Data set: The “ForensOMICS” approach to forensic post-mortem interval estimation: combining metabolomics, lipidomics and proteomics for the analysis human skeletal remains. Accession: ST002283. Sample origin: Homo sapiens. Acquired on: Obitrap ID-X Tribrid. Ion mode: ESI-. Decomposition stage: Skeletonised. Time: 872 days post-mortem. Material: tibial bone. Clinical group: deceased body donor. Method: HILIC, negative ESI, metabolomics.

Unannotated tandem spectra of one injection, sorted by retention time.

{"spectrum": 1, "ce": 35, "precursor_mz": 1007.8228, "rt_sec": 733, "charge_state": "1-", "mz": [125.131, 130.893, 138.872, 144.149, 158.027, 195.809, 210.775, 211.857, 314.721, 629.250, 918.092, 944.782], "int": [38, 43, 35, 38, 39, 46, 47, 50, 85, 54, 55, 100]}

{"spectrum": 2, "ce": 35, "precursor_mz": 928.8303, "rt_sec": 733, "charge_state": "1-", "mz": [100.128, 121.946, 218.818, 240.971, 245.034, 253.216], "int": [40, 49, 60, 62, 53, 100]}

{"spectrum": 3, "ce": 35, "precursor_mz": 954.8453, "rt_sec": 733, "mz": [163.121, 208.147, 226.031, 238.011, 281.247, 314.893, 572.043, 583.649, 672.533, 760.717, 776.547, 847.427, 870.467, 908.643], "int": [5, 6, 7, 6, 16, 7, 8, 7, 8, 7, 26, 7, 8, 100]}

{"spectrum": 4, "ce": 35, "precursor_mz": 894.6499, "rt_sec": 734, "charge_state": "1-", "mz": [135.849, 198.807, 208.165, 239.288, 269.985, 305.895, 513.018, 527.831, 810.811, 829.594, 846.357], "int": [61, 57, 74, 78, 84, 86, 76, 94, 100, 84, 77]}

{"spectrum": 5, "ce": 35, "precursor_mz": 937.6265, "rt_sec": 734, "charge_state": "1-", "mz": [131.127, 132.077, 228.737, 356.232, 405.127, 418.147, 545.536, 692.481, 702.171, 750.495, 892.622], "int": [6, 5, 7, 8, 8, 8, 8, 10, 7, 7, 100]}

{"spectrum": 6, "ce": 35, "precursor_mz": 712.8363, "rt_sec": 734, "mz": [104.864, 174.956, 181.927, 304.915, 372.902, 440.889, 625.711], "int": [21, 55, 12, 100, 13, 23, 14]}

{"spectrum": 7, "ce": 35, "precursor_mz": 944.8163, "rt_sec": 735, "mz": [95.120, 138.025, 184.820, 341.287, 371.695, 387.064, 536.832, 702.102, 922.515], "int": [62, 63, 69, 92, 96, 85, 97, 100, 96]}

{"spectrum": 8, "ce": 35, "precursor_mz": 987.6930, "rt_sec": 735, "mz": [112.985, 185.859, 206.772, 270.816, 352.406, 649.321, 819.579, 897.215, 907.593, 941.680, 941.780], "int": [5, 2, 2, 3, 3, 4, 10, 3, 3, 2, 100]}

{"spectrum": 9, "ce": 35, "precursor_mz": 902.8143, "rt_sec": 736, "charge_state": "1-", "mz": [105.059, 105.134, 156.860, 168.043, 173.138, 178.162, 224.855, 253.215, 267.853, 278.746, 281.247, 413.227, 580.775, 643.980], "int": [52, 52, 61, 64, 62, 61, 68, 72, 83, 71, 100, 79, 76, 84]}

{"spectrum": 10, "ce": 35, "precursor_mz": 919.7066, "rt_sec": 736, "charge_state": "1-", "mz": [628.520, 741.605, 742.607, 874.703], "int": [2, 20, 100, 42]}

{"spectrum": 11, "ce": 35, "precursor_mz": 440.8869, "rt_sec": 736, "mz": [146.960, 174.955, 261.877, 273.196, 298.978, 304.913], "int": [25, 100, 4, 4, 4, 84]}

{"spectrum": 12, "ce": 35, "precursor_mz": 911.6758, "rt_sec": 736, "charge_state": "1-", "mz": [106.969, 107.111, 138.924, 149.094, 160.006, 168.861, 201.914, 434.869, 492.705, 566.271, 878.510], "int": [45, 47, 55, 59, 57, 70, 77, 78, 72, 100, 80]}
